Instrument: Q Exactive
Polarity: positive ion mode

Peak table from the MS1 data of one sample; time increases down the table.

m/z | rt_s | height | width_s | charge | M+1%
85.041 | 578 | 9.9e4 | 10 | - | -
130.089 | 580 | 4.5e5 | 18 | - | -
368.090 | 580 | 3.6e5 | 18 | - | -
89.055 | 580 | 1.8e5 | 15 | - | -
80.049 | 580 | 1.3e5 | 15 | - | -
184.056 | 581 | 2.7e5 | 12 | - | -
317.082 | 581 | 1.8e5 | 13 | - | -
295.113 | 581 | 1.4e5 | 26 | - | -
170.042 | 581 | 1.2e5 | 13 | - | -
399.130 | 583 | 2.0e5 | 13 | - | -
166.063 | 583 | 1.6e5 | 13 | - | -
86.096 | 584 | 5.0e5 | 7 | - | -
184.337 | 584 | 2.5e5 | 9 | - | -
551.158 | 584 | 2.4e5 | 12 | - | -
150.067 | 584 | 2.4e5 | 16 | - | -
71.073 | 584 | 2.0e5 | 10 | - | -
420.318 | 584 | 1.5e5 | 22 | - | -
244.165 | 584 | 1.5e5 | 51 | - | -
446.068 | 584 | 1.4e5 | 18 | - | -
390.073 | 584 | 1.2e5 | 12 | - | -
346.061 | 584 | 1.0e5 | 9 | - | -
183.809 | 586 | 2.1e5 | 21 | - | -
353.107 | 586 | 1.7e5 | 15 | - | -
195.123 | 586 | 1.2e5 | 431 | - | -
148.076 | 586 | 1.2e5 | 9 | - | -
242.126 | 587 | 4.8e5 | 12 | - | -
183.811 | 587 | 2.0e5 | 10 | - | -
297.588 | 587 | 1.9e5 | 6 | - | -
573.138 | 587 | 1.8e5 | 9 | - | -
113.107 | 587 | 1.3e5 | 41 | - | -
189.196 | 589 | 3.1e5 | 60 | - | -
71.073 | 589 | 1.7e5 | 6 | - | -
284.032 | 590 | 1.5e5 | 7 | - | -
390.124 | 590 | 1.4e5 | 7 | - | -
184.091 | 592 | 2.7e5 | 13 | - | -
173.201 | 592 | 1.6e5 | 81 | - | -
433.331 | 592 | 1.3e5 | 512 | - | -
383.039 | 592 | 8.8e4 | 10 | - | -
399.250 | 592 | 8.7e4 | 24 | - | -
129.066 | 592 | 7.3e4 | 30 | - | -
336.139 | 593 | 1.9e5 | 13 | - | -
263.049 | 593 | 1.4e5 | 15 | - | -
307.063 | 593 | 1.3e5 | 10 | - | -
213.160 | 593 | 8.7e4 | 75 | - | -
220.082 | 593 | 7.9e4 | 13 | - | -
396.164 | 593 | 6.8e4 | 13 | - | -
110.071 | 593 | 5.5e4 | 9 | - | -
400.050 | 595 | 1.9e5 | 9 | - | -
88.039 | 595 | 1.7e5 | 12 | - | -
561.134 | 595 | 1.3e5 | 6 | - | -
236.102 | 595 | 1.1e5 | 15 | - | -
536.165 | 595 | 1.1e5 | 198 | - | -
176.055 | 595 | 7.1e4 | 13 | - | -
256.263 | 595 | 6.7e4 | 55 | - | -
298.039 | 595 | 6.2e4 | 39 | - | -
126.055 | 595 | 6.0e4 | 13 | - | -
295.113 | 595 | 5.5e4 | 24 | - | -
386.053 | 596 | 1.9e5 | 10 | - | -
413.108 | 596 | 1.0e5 | 18 | - | -
271.103 | 596 | 9.2e4 | 21 | - | -
141.018 | 596 | 7.0e4 | 16 | - | -
415.107 | 596 | 6.5e4 | 12 | - | -
560.078 | 596 | 6.3e4 | 7 | - | -
449.337 | 596 | 5.5e4 | 27 | - | -
504.091 | 596 | 4.1e4 | 13 | - | -
92.046 | 598 | 1.5e5 | 13 | - | -
345.105 | 598 | 1.4e5 | 15 | - | -
416.053 | 598 | 1.3e5 | 16 | - | -
357.038 | 598 | 1.3e5 | 12 | - | -
572.064 | 598 | 1.0e5 | 7 | - | -
116.034 | 598 | 1.0e5 | 9 | - | -
238.092 | 598 | 7.1e4 | 16 | - | -
185.092 | 598 | 5.1e4 | 103 | - | -
284.294 | 598 | 4.5e4 | 19 | - | -
364.072 | 599 | 2.9e5 | 15 | - | -
178.123 | 599 | 1.5e5 | 93 | - | -
165.114 | 599 | 1.2e5 | 223 | - | -
216.985 | 599 | 1.2e5 | 21 | - | -
155.010 | 599 | 9.9e4 | 10 | - | -
552.046 | 599 | 8.4e4 | 7 | - | -
166.097 | 599 | 7.9e4 | 245 | - | -
74.023 | 599 | 7.2e4 | 22 | - | -
550.084 | 599 | 7.1e4 | 7 | - | -
574.027 | 599 | 6.5e4 | 12 | - | -
159.186 | 599 | 6.3e4 | 19 | - | -
421.335 | 599 | 6.2e4 | 19 | - | -
380.031 | 599 | 4.4e4 | 9 | - | -
375.001 | 600 | 2.4e5 | 10 | - | -
306.058 | 600 | 2.2e5 | 9 | - | -
388.997 | 600 | 1.9e5 | 13 | - | -
561.012 | 600 | 1.7e5 | 10 | - | -
280.102 | 600 | 1.5e5 | 30 | - | -
311.068 | 600 | 1.3e5 | 9 | - | -
390.961 | 600 | 9.2e4 | 9 | - | -
500.073 | 600 | 7.7e4 | 7 | - | -
363.075 | 600 | 7.0e4 | 15 | - | -
176.962 | 600 | 5.5e4 | 16 | - | -
232.958 | 600 | 4.7e4 | 13 | - | -
480.104 | 600 | 4.3e4 | 12 | - | -
463.088 | 600 | 4.2e4 | 15 | - | -
562.976 | 600 | 4.1e4 | 7 | - | -
140.011 | 602 | 4.7e5 | 12 | - | -
353.020 | 602 | 2.9e5 | 9 | - | -
450.117 | 602 | 1.3e5 | 10 | - | -
214.047 | 602 | 1.3e5 | 12 | - | -
251.185 | 602 | 1.1e5 | 468 | - | -
338.084 | 602 | 9.1e4 | 13 | - | -
202.180 | 602 | 8.3e4 | 97 | - | -
664.116 | 602 | 6.7e4 | 12 | - | -
352.023 | 602 | 6.5e4 | 9 | - | -
231.074 | 602 | 6.1e4 | 15 | - | -
404.971 | 602 | 5.6e4 | 9 | - | -
209.077 | 602 | 5.5e4 | 30 | - | -
152.047 | 602 | 4.9e4 | 82 | - | -
279.070 | 602 | 4.4e4 | 22 | - | -
250.998 | 603 | 2.7e5 | 15 | - | -
158.154 | 603 | 1.9e5 | 108 | - | -
190.047 | 603 | 1.9e5 | 12 | - | -
405.000 | 603 | 1.2e5 | 10 | - | -
339.103 | 603 | 1.2e5 | 24 | - | -
210.977 | 603 | 1.1e5 | 12 | - | -
346.070 | 603 | 1.0e5 | 10 | - | -
264.107 | 603 | 1.0e5 | 15 | - | -
130.159 | 603 | 8.2e4 | 85 | - | -
461.358 | 603 | 7.4e4 | 48 | - | -
426.983 | 603 | 7.3e4 | 10 | - | -
272.980 | 603 | 6.7e4 | 21 | - | -
547.016 | 603 | 5.9e4 | 9 | - | -
368.980 | 603 | 4.6e4 | 7 | - | -
794.039 | 603 | 4.1e4 | 9 | - | -
489.114 | 605 | 3.1e5 | 13 | - | -
622.032 | 605 | 1.8e5 | 13 | - | -
600.050 | 605 | 1.6e5 | 12 | - | -
490.111 | 605 | 1.5e5 | 12 | - | -
88.112 | 605 | 1.3e5 | 13 | - | -
896.861 | 605 | 1.2e5 | 19 | - | -
218.079 | 605 | 8.8e4 | 13 | - | -
181.083 | 605 | 8.3e4 | 16 | - | -
189.051 | 605 | 8.1e4 | 25 | - | -
608.035 | 605 | 6.8e4 | 12 | - | -
602.044 | 605 | 5.7e4 | 7 | - | -
361.086 | 605 | 5.6e4 | 13 | - | -
362.071 | 605 | 4.2e4 | 24 | - | -
118.088 | 605 | 4.1e4 | 10 | - | -
611.101 | 606 | 1.3e5 | 12 | - | -
199.181 | 606 | 1.2e5 | 520 | - | -
184.004 | 606 | 1.2e5 | 10 | - | -
130.045 | 606 | 8.1e4 | 25 | - | -
167.068 | 606 | 7.0e4 | 15 | - | -
391.097 | 606 | 7.0e4 | 22 | - | -
624.025 | 606 | 6.5e4 | 12 | - | -
721.505 | 606 | 5.0e4 | 46 | - | -
613.095 | 606 | 4.3e4 | 12 | - | -
491.032 | 608 | 1.0e5 | 15 | - | -
855.063 | 608 | 9.9e4 | 12 | - | -
275.134 | 608 | 8.2e4 | 10 | - | -
310.113 | 608 | 7.7e4 | 13 | - | -
247.092 | 608 | 5.5e4 | 30 | - | -
262.091 | 608 | 5.1e4 | 7 | - | -
431.072 | 608 | 5.0e4 | 7 | - | -
877.044 | 608 | 4.3e4 | 9 | - | -
457.303 | 608 | 4.0e4 | 42 | - | -
153.066 | 608 | 4.0e4 | 54 | - | -
350.088 | 609 | 8.2e4 | 24 | - | -
760.583 | 609 | 5.1e4 | 34 | - | -
148.014 | 609 | 4.5e4 | 12 | - | -
465.992 | 609 | 4.1e4 | 19 | - | -
450.018 | 611 | 3.5e5 | 21 | 1 | 13
130.011 | 611 | 4.5e4 | 16 | - | -
350.064 | 611 | 4.2e4 | 21 | - | -
321.092 | 611 | 4.0e4 | 26 | - | -
205.082 | 612 | 3.5e5 | 18 | - | -
203.066 | 612 | 1.2e5 | 90 | - | -
224.128 | 612 | 1.1e5 | 509 | - | -
316.055 | 612 | 1.0e5 | 12 | - | -
325.043 | 612 | 8.8e4 | 12 | - | -
105.110 | 612 | 7.2e4 | 40 | - | -
460.110 | 612 | 7.1e4 | 51 | - | -
320.108 | 612 | 5.7e4 | 25 | - | -
320.061 | 612 | 5.3e4 | 15 | - | -
274.107 | 612 | 4.5e4 | 12 | - | -
166.086 | 612 | 4.2e4 | 69 | - | -
419.059 | 612 | 4.0e4 | 9 | - | -
125.000 | 614 | 2.5e5 | 13 | - | -
298.058 | 614 | 2.2e5 | 13 | - | -
114.091 | 614 | 1.3e5 | 44 | - | -
232.093 | 614 | 1.1e5 | 85 | - | -
506.014 | 614 | 5.2e4 | 13 | - | -
356.129 | 614 | 5.2e4 | 12 | - | -
341.105 | 614 | 4.2e4 | 13 | - | -
97.028 | 614 | 4.1e4 | 15 | - | -
338.119 | 615 | 2.4e5 | 15 | - | -
266.106 | 615 | 6.9e4 | 54 | - | -
472.000 | 615 | 5.0e4 | 16 | - | -
537.166 | 615 | 4.7e4 | 173 | - | -
406.006 | 615 | 4.3e4 | 10 | - | -
204.087 | 617 | 4.0e5 | 13 | 1 | 11
630.070 | 617 | 2.3e5 | 15 | - | -
323.108 | 617 | 2.1e5 | 16 | - | -
625.115 | 617 | 1.3e5 | 10 | - | -
616.151 | 617 | 1.2e5 | 13 | 1 | 46
626.111 | 617 | 1.1e5 | 13 | 1 | 51
144.066 | 617 | 1.1e5 | 47 | - | -
139.052 | 617 | 1.0e5 | 12 | - | -
324.058 | 617 | 6.7e4 | 12 | - | -
325.055 | 617 | 5.6e4 | 13 | - | -
259.092 | 617 | 5.5e4 | 15 | - | -
652.052 | 617 | 5.3e4 | 15 | - | -
412.089 | 617 | 5.3e4 | 21 | - | -
428.083 | 617 | 4.0e4 | 21 | - | -
631.067 | 618 | 2.0e5 | 15 | 1 | 48
205.045 | 618 | 8.6e4 | 13 | - | -
231.061 | 618 | 8.4e4 | 15 | - | -
422.035 | 618 | 8.0e4 | 13 | - | -
405.009 | 618 | 7.1e4 | 12 | - | -
239.148 | 618 | 7.0e4 | 225 | - | -
653.050 | 618 | 6.9e4 | 15 | - | -
322.017 | 618 | 6.0e4 | 12 | - | -
177.051 | 618 | 5.4e4 | 10 | - | -
284.196 | 618 | 5.2e4 | 40 | - | -
164.128 | 618 | 5.0e4 | 18 | - | -
260.053 | 620 | 1.6e5 | 12 | - | -
757.087 | 620 | 1.5e5 | 13 | 1 | 29
213.048 | 620 | 1.4e5 | 32 | - | -
249.119 | 620 | 1.2e5 | 12 | - | -
615.153 | 620 | 1.0e5 | 16 | - | -
187.072 | 620 | 8.7e4 | 29 | - | -
236.124 | 620 | 8.5e4 | 16 | - | -
86.060 | 620 | 8.5e4 | 140 | - | -
237.169 | 620 | 4.4e4 | 75 | - | -
262.151 | 620 | 4.0e4 | 18 | - | -
229.022 | 620 | 4.0e4 | 18 | - | -
290.269 | 621 | 7.6e4 | 231 | - | -
150.128 | 621 | 6.9e4 | 131 | - | -
319.076 | 621 | 5.7e4 | 21 | - | -
236.998 | 621 | 5.2e4 | 30 | - | -
277.116 | 623 | 3.3e5 | 17 | 1 | 9
210.061 | 623 | 3.2e5 | 20 | 1 | 9
340.027 | 623 | 2.3e5 | 33 | 1 | 13
192.050 | 623 | 2.3e5 | 24 | 1 | 10
233.077 | 623 | 1.4e5 | 151 | - | -
235.056 | 623 | 5.1e4 | 27 | - | -
296.131 | 623 | 4.3e4 | 71 | - | -
241.031 | 624 | 4.8e5 | 14 | - | -
251.041 | 624 | 3.2e5 | 15 | - | -
255.008 | 624 | 1.5e5 | 23 | - | -
292.113 | 624 | 1.4e5 | 26 | - | -
315.079 | 624 | 9.7e4 | 12 | - | -
360.113 | 624 | 8.1e4 | 26 | - | -
275.087 | 626 | 3.8e5 | 14 | 1 | 12
248.042 | 626 | 2.2e5 | 14 | - | -
347.167 | 626 | 6.4e4 | 14 | - | -
424.089 | 626 | 5.7e4 | 23 | - | -
293.084 | 626 | 5.4e4 | 11 | - | -
193.143 | 626 | 4.8e4 | 489 | - | -
897.062 | 626 | 4.4e4 | 9 | - | -
271.027 | 627 | 2.9e5 | 15 | - | -
287.001 | 627 | 7.8e4 | 12 | - | -
250.044 | 627 | 5.9e4 | 14 | - | -
268.103 | 627 | 5.8e4 | 32 | - | -
174.998 | 627 | 5.6e4 | 30 | - | -
263.013 | 627 | 4.7e4 | 12 | - | -
324.092 | 629 | 1.5e5 | 18 | - | -
365.068 | 629 | 1.4e5 | 30 | - | -
235.092 | 629 | 1.1e5 | 23 | - | -
401.060 | 629 | 6.0e4 | 14 | - | -
346.047 | 629 | 5.4e4 | 27 | - | -
291.082 | 629 | 4.6e4 | 14 | - | -
142.027 | 630 | 3.9e5 | 20 | - | -
351.048 | 630 | 2.0e5 | 15 | 1 | 16
232.140 | 630 | 1.4e5 | 18 | - | -
442.099 | 630 | 9.9e4 | 47 | - | -
349.054 | 630 | 8.6e4 | 15 | - | -
139.040 | 630 | 8.2e4 | 15 | - | -
260.076 | 630 | 6.9e4 | 32 | - | -
205.191 | 630 | 6.7e4 | 91 | - | -
367.093 | 632 | 1.2e5 | 44 | - | -
373.030 | 632 | 5.3e4 | 23 | - | -
137.046 | 632 | 4.6e4 | 11 | - | -
233.042 | 632 | 4.4e4 | 14 | - | -
309.040 | 632 | 4.1e4 | 20 | - | -
88.112 | 633 | 2.1e5 | 74 | - | -
89.107 | 633 | 6.3e4 | 29 | - | -
70.065 | 633 | 5.3e4 | 29 | - | -
164.008 | 635 | 1.1e5 | 15 | - | -
129.139 | 635 | 8.7e4 | 24 | - | -
204.050 | 635 | 6.7e4 | 20 | - | -
209.003 | 635 | 6.4e4 | 11 | - | -
220.004 | 635 | 4.3e4 | 17 | - | -
331.076 | 635 | 4.2e4 | 26 | - | -
146.165 | 636 | 3.6e5 | 21 | 1 | 9
204.134 | 636 | 5.7e4 | 21 | - | -
273.071 | 636 | 5.2e4 | 17 | - | -
221.077 | 638 | 3.2e5 | 17 | - | -
262.103 | 638 | 1.8e5 | 27 | - | -
319.160 | 638 | 1.1e5 | 12 | - | -
219.134 | 638 | 6.5e4 | 11 | - | -
156.991 | 638 | 4.4e4 | 35 | - | -
285.105 | 638 | 4.1e4 | 6 | - | -
366.143 | 638 | 4.0e4 | 38 | - | -
84.044 | 639 | 4.4e5 | 20 | - | -
131.047 | 639 | 4.2e5 | 9 | - | -
72.081 | 639 | 8.3e4 | 36 | - | -
263.138 | 639 | 7.8e4 | 11 | - | -
263.135 | 639 | 6.1e4 | 11 | - | -
199.108 | 639 | 5.3e4 | 15 | - | -
221.003 | 639 | 5.1e4 | 17 | - | -
411.061 | 639 | 5.0e4 | 9 | - | -
263.112 | 639 | 4.5e4 | 9 | - | -
245.113 | 641 | 2.5e5 | 12 | - | -
70.065 | 641 | 1.2e5 | 11 | - | -
264.121 | 641 | 8.1e4 | 11 | - | -
270.148 | 642 | 4.0e5 | 35 | - | -
149.056 | 642 | 2.6e5 | 41 | - | -
290.145 | 642 | 2.1e5 | 14 | - | -
283.018 | 642 | 2.0e5 | 12 | - | -
184.065 | 642 | 1.8e5 | 20 | - | -
250.051 | 642 | 8.5e4 | 27 | - | -
308.072 | 642 | 7.8e4 | 45 | - | -
478.112 | 642 | 7.5e4 | 26 | - | -
285.093 | 642 | 6.9e4 | 18 | - | -
486.090 | 642 | 6.9e4 | 14 | - | -
386.074 | 642 | 6.9e4 | 9 | - | -
307.026 | 642 | 6.2e4 | 11 | - | -
379.072 | 642 | 5.2e4 | 12 | - | -
110.071 | 642 | 4.4e4 | 24 | - | -
325.055 | 642 | 4.2e4 | 23 | - | -
333.086 | 642 | 4.1e4 | 24 | - | -
766.698 | 642 | 4.1e4 | 15 | - | -
145.050 | 642 | 4.0e4 | 8 | - | -
289.053 | 642 | 4.0e4 | 18 | - | -
142.086 | 642 | 4.0e4 | 56 | - | -
234.077 | 644 | 4.3e5 | 18 | 1 | 11
232.043 | 644 | 4.2e5 | 17 | 1 | 9
248.087 | 644 | 2.5e5 | 14 | - | -
281.030 | 644 | 2.2e5 | 11 | - | -
357.055 | 644 | 2.0e5 | 12 | - | -
391.101 | 644 | 2.0e5 | 9 | - | -
387.070 | 644 | 2.0e5 | 12 | - | -
347.058 | 644 | 1.9e5 | 27 | - | -
243.026 | 644 | 1.8e5 | 15 | - | -
184.067 | 644 | 1.5e5 | 15 | - | -
214.032 | 644 | 1.4e5 | 18 | - | -
233.027 | 644 | 1.3e5 | 33 | - | -
194.118 | 644 | 1.1e5 | 498 | - | -
338.076 | 644 | 1.1e5 | 11 | - | -
262.139 | 644 | 9.8e4 | 14 | - | -
118.079 | 644 | 9.1e4 | 38 | - | -
184.140 | 644 | 8.8e4 | 18 | - | -
382.114 | 644 | 8.2e4 | 12 | - | -
184.009 | 644 | 8.0e4 | 12 | - | -
308.076 | 644 | 7.4e4 | 36 | - | -
164.085 | 644 | 7.3e4 | 21 | - | -
244.066 | 644 | 7.0e4 | 17 | - | -
301.053 | 644 | 6.8e4 | 18 | - | -
390.105 | 644 | 6.4e4 | 8 | - | -
246.001 | 644 | 6.4e4 | 15 | - | -
160.060 | 644 | 6.3e4 | 32 | - | -
138.076 | 644 | 4.5e4 | 39 | - | -
349.074 | 644 | 4.5e4 | 11 | - | -
329.048 | 644 | 4.2e4 | 14 | - | -
385.003 | 644 | 4.1e4 | 6 | - | -
319.063 | 644 | 4.0e4 | 24 | - | -
162.022 | 644 | 3.9e4 | 74 | - | -
230.027 | 645 | 2.0e5 | 18 | - | -
388.089 | 645 | 1.4e5 | 12 | - | -
386.145 | 645 | 1.0e5 | 9 | - | -
308.109 | 645 | 8.7e4 | 20 | - | -
308.107 | 645 | 7.3e4 | 44 | - | -
304.161 | 645 | 7.2e4 | 15 | - | -
305.108 | 645 | 7.2e4 | 11 | - | -
261.120 | 645 | 5.9e4 | 18 | - | -
301.016 | 645 | 5.7e4 | 14 | - | -
386.096 | 645 | 5.0e4 | 9 | - | -
595.202 | 645 | 4.7e4 | 8 | - | -
386.992 | 645 | 4.4e4 | 11 | - | -
247.042 | 647 | 1.3e5 | 15 | - | -
365.010 | 647 | 5.2e4 | 15 | - | -
317.047 | 647 | 5.1e4 | 12 | - | -
398.993 | 647 | 5.0e4 | 11 | - | -
616.165 | 647 | 4.5e4 | 12 | - | -
341.011 | 647 | 4.0e4 | 12 | - | -
260.197 | 649 | 2.5e5 | 17 | 1 | 17
322.069 | 649 | 1.3e5 | 14 | - | -
339.096 | 649 | 9.2e4 | 11 | - | -
198.097 | 649 | 7.8e4 | 15 | - | -
355.027 | 649 | 6.9e4 | 17 | - | -
271.151 | 649 | 4.5e4 | 41 | - | -
157.170 | 649 | 4.3e4 | 44 | - | -
103.058 | 649 | 4.2e4 | 11 | - | -
418.058 | 652 | 1.2e5 | 14 | 1 | 27
163.071 | 652 | 8.2e4 | 42 | - | -
478.062 | 652 | 5.5e4 | 11 | - | -
500.023 | 652 | 4.2e4 | 15 | - | -
447.067 | 653 | 1.4e5 | 14 | - | -
142.948 | 653 | 1.1e5 | 15 | - | -
489.085 | 653 | 1.1e5 | 30 | - | -
389.130 | 653 | 8.7e4 | 17 | - | -
448.064 | 653 | 8.6e4 | 12 | - | -
324.058 | 653 | 8.6e4 | 20 | - | -
